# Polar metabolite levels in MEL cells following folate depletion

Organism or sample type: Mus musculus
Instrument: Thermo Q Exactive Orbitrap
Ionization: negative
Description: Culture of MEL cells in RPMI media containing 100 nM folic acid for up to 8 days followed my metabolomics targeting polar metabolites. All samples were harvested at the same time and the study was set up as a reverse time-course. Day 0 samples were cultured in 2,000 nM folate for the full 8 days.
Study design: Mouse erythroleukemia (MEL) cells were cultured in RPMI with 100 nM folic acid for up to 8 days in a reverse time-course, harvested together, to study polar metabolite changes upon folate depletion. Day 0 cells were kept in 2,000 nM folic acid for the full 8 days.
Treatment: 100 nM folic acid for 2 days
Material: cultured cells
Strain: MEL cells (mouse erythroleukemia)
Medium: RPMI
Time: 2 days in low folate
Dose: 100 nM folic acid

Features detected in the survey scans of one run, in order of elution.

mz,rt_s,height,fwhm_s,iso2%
504.758,1179,2.9e5,9,-
586.705,1179,2.3e5,9,-
216.932,1179,2.0e5,14,-
548.748,1179,1.3e5,9,-
302.891,1179,1.3e5,13,-
158.951,1179,1.3e5,12,-
244.932,1179,1.2e5,20,-
610.725,1179,1.1e5,7,-
588.703,1179,9.2e4,7,-
456.778,1179,8.7e4,22,-
269.881,1179,7.9e4,10,-
506.756,1179,7.5e4,9,-
306.869,1179,7.1e4,12,-
426.811,1179,6.9e4,10,-
358.858,1179,6.3e4,13,-
364.850,1179,6.2e4,7,-
300.874,1179,5.7e4,9,-
294.180,1179,5.5e4,30,-
670.687,1179,5.0e4,9,-
346.823,1179,4.8e4,6,-
174.017,1179,4.0e4,9,-
154.015,1179,3.7e4,16,-
466.763,1180,2.2e5,9,-
161.958,1180,2.2e5,14,-
180.953,1180,1.7e5,20,-
404.828,1180,1.6e5,12,-
220.877,1180,9.8e4,19,-
522.729,1180,8.9e4,9,-
566.721,1180,7.1e4,10,-
686.664,1180,6.8e4,6,-
642.673,1180,6.5e4,6,-
626.699,1180,6.5e4,7,-
406.826,1180,6.0e4,7,-
129.056,1180,5.7e4,33,-
143.072,1180,5.3e4,17,-
324.858,1180,5.2e4,9,-
420.817,1180,4.9e4,7,-
112.963,1180,4.8e4,19,-
402.790,1180,4.6e4,10,-
325.848,1180,3.8e4,7,-
